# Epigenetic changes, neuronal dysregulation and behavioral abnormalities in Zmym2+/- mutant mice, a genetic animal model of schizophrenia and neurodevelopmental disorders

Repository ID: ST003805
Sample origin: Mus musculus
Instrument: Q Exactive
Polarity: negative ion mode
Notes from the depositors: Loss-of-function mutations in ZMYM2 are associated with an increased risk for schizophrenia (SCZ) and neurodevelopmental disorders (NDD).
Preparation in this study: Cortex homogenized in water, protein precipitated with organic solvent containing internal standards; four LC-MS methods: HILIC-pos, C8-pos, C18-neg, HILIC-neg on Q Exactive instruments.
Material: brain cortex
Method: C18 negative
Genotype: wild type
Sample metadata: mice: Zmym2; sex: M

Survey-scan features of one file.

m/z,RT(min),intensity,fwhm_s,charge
96.960,14.31,1.3e6,1,-
106.005,14.33,1.4e6,3,-
133.999,14.33,6.1e5,2,-
122.976,14.33,1.4e6,1,-
107.036,14.34,3.2e5,1,-
109.040,14.34,2.3e5,1,-
96.960,14.35,1.3e6,1,-
89.024,14.35,6.4e5,25,-
130.041,14.35,2.3e5,2,-
106.005,14.35,1.5e6,1,-
150.001,14.35,2.4e5,1,-
795.549,14.35,2.4e5,98,-
96.960,14.36,1.5e6,4,-
138.970,14.36,2.9e5,10,-
117.929,14.39,6.2e5,3,-
149.988,14.39,2.5e5,6,-
75.809,14.39,2.5e5,3,-
122.976,14.39,1.7e6,3,-
107.036,14.39,1.1e6,1,-
145.052,14.39,5.4e5,1,-
109.041,14.39,4.7e5,1,-
130.041,14.39,4.5e5,1,-
92.025,14.39,4.3e5,1,-
131.036,14.39,4.0e5,1,-
133.052,14.39,3.6e5,1,-
120.057,14.39,3.0e5,1,-
157.052,14.39,3.0e5,1,-
90.009,14.39,2.8e5,1,-
132.057,14.39,2.7e5,2,-
121.052,14.39,2.7e5,1,-
118.041,14.39,2.4e5,1,-
122.976,14.41,2.0e6,4,-
140.986,14.41,2.3e5,3,-
388.210,14.41,1.5e6,12,1
134.894,14.41,1.0e6,7,-
83.025,14.41,1.0e6,1,-
607.472,14.41,9.5e5,10,1
107.036,14.41,7.7e5,1,-
629.454,14.41,6.1e5,9,1
385.235,14.41,4.9e5,20,-
109.040,14.41,3.4e5,1,-
145.052,14.41,3.4e5,1,-
92.025,14.41,2.9e5,1,-
133.052,14.41,2.8e5,2,-
121.052,14.41,2.6e5,1,-
157.052,14.41,2.4e5,1,-
653.454,14.42,2.7e5,7,1
339.209,14.42,2.7e5,11,-
96.960,14.43,1.2e6,1,-
131.036,14.44,4.2e5,1,-
130.041,14.44,3.6e5,2,-
631.472,14.44,3.9e5,7,-
149.998,14.45,5.5e5,1,-
117.929,14.47,5.8e5,6,-
149.988,14.47,2.4e5,9,-
107.036,14.53,1.1e6,2,-
83.025,14.53,9.1e5,2,-
149.988,14.53,3.0e5,5,-
146.966,14.53,1.3e6,12,-
96.960,14.53,1.2e6,5,-
131.036,14.54,6.2e5,2,-
130.041,14.54,4.5e5,2,-
157.052,14.54,3.3e5,2,-
121.052,14.54,2.6e5,3,-
120.057,14.54,2.5e5,2,-
107.036,14.55,1.5e6,1,-
145.052,14.55,6.5e5,2,-
109.040,14.55,4.2e5,3,-
133.052,14.55,4.1e5,2,-
92.025,14.55,3.5e5,2,-
132.057,14.55,2.7e5,3,-
90.009,14.55,2.3e5,2,-
156.012,14.56,2.6e5,7,-
107.036,14.57,1.0e6,3,-
131.036,14.57,5.1e5,2,-
96.960,14.58,1.2e6,7,-
110.007,14.58,7.4e5,29,-
117.019,14.58,4.4e5,43,-
149.988,14.58,3.1e5,6,-
329.248,14.59,7.5e5,12,-
145.052,14.59,5.3e5,2,-
133.052,14.59,3.3e5,2,-
109.040,14.59,3.7e5,2,-
83.025,14.60,1.1e6,2,-
132.056,14.60,3.0e5,2,-
157.052,14.60,3.0e5,3,-
121.052,14.60,2.7e5,3,-
118.041,14.60,2.5e5,2,-
138.970,14.61,4.8e5,15,-
146.966,14.62,1.2e6,6,-
146.011,14.62,5.8e5,24,-
151.998,14.62,2.8e5,21,-
107.044,14.62,7.7e5,1,-
145.052,14.62,7.6e5,1,-
133.052,14.62,5.9e5,1,-
109.040,14.62,5.5e5,1,-
131.036,14.62,5.2e5,1,-
130.041,14.62,4.5e5,1,-
132.057,14.62,4.2e5,1,-
121.052,14.62,4.1e5,1,-
92.025,14.62,4.0e5,1,-
118.041,14.62,3.2e5,1,-
120.057,14.62,3.0e5,1,-
91.030,14.62,2.8e5,2,-
163.062,14.62,2.7e5,1,-
134.036,14.62,2.6e5,1,-
149.989,14.62,2.6e5,3,-
110.036,14.62,2.4e5,1,-
134.894,14.63,7.8e5,3,-
150.970,14.63,3.7e5,20,-
146.011,14.66,6.3e5,2,-
133.052,14.66,3.2e5,1,-
134.895,14.67,9.0e5,1,-
110.007,14.67,8.7e5,3,-
107.036,14.68,8.2e5,1,-
146.011,14.68,6.9e5,1,-
131.036,14.68,5.7e5,1,-
130.041,14.68,4.4e5,1,-
120.057,14.68,3.2e5,1,-
171.067,14.68,2.4e5,1,-
134.895,14.69,6.8e5,2,-
241.217,14.69,3.6e5,9,-
145.052,14.69,6.1e5,1,-
150.991,14.69,5.9e5,23,-
131.036,14.69,5.8e5,1,-
149.988,14.69,4.0e5,6,-
92.025,14.69,3.5e5,1,-
133.052,14.69,3.4e5,2,-
109.040,14.69,3.0e5,2,-
157.052,14.69,3.0e5,2,-
90.009,14.69,2.5e5,2,-
96.960,14.70,1.0e6,8,-
107.036,14.70,1.0e6,1,-
146.011,14.70,7.0e5,2,-
121.052,14.70,2.7e5,1,-
117.929,14.72,7.5e5,14,-
127.001,14.72,5.1e5,25,-
115.004,14.72,4.9e5,24,-
129.976,14.72,2.2e5,29,-
146.966,14.73,1.3e6,7,-
133.052,14.74,3.2e5,1,-
150.013,14.74,2.3e5,1,-
120.057,14.75,3.2e5,4,-
117.929,14.76,7.0e5,1,-
131.036,14.77,6.9e5,2,-
157.052,14.77,3.8e5,2,-
132.057,14.77,3.5e5,2,-
118.041,14.77,2.9e5,2,-
110.007,14.77,9.7e5,2,-
138.970,14.77,6.0e5,10,-
83.025,14.77,1.3e6,2,-
146.011,14.77,8.1e5,4,-
117.929,14.77,8.1e5,2,-
145.052,14.77,7.8e5,2,-
141.017,14.77,6.5e5,17,-
133.052,14.77,4.7e5,2,-
130.041,14.77,4.7e5,2,-
92.025,14.77,4.1e5,2,-
121.052,14.77,3.5e5,2,-
121.029,14.77,3.2e5,33,-
90.009,14.77,3.1e5,2,-
172.063,14.77,2.5e5,2,-
89.024,14.78,5.8e5,3,-
149.988,14.79,4.2e5,8,-
110.007,14.81,1.1e6,1,-
115.004,14.81,5.3e5,3,-
149.976,14.81,2.7e5,1,-
96.960,14.83,9.3e5,3,-
83.025,14.84,1.1e6,2,-
145.052,14.84,6.2e5,1,-
149.989,14.84,4.5e5,8,-
283.264,14.84,3.4e5,17,-
157.052,14.84,3.2e5,1,-
92.025,14.84,3.1e5,3,-
146.966,14.84,1.5e6,3,-
115.004,14.84,5.6e5,1,-
267.233,14.84,2.6e5,8,-
107.036,14.85,1.4e6,1,-
145.052,14.85,6.2e5,2,-
133.052,14.85,4.9e5,3,-
109.040,14.85,3.2e5,2,-
90.009,14.85,2.5e5,1,-
118.041,14.85,2.5e5,2,-
96.960,14.87,1.1e6,1,-
146.011,14.87,1.0e6,6,-
115.004,14.87,7.3e5,4,1
89.024,14.87,6.6e5,10,-
143.991,14.87,2.3e5,13,-
110.007,14.87,1.4e6,3,1
131.036,14.87,7.9e5,1,-
130.041,14.87,4.3e5,1,-
157.052,14.87,3.7e5,2,-
172.063,14.87,2.9e5,2,-
120.057,14.87,2.9e5,4,-
121.052,14.87,2.8e5,1,-
132.057,14.87,2.7e5,3,-
171.067,14.87,2.4e5,1,-
117.929,14.88,8.5e5,5,-
149.988,14.88,5.8e5,7,-
139.015,14.88,3.1e5,39,-
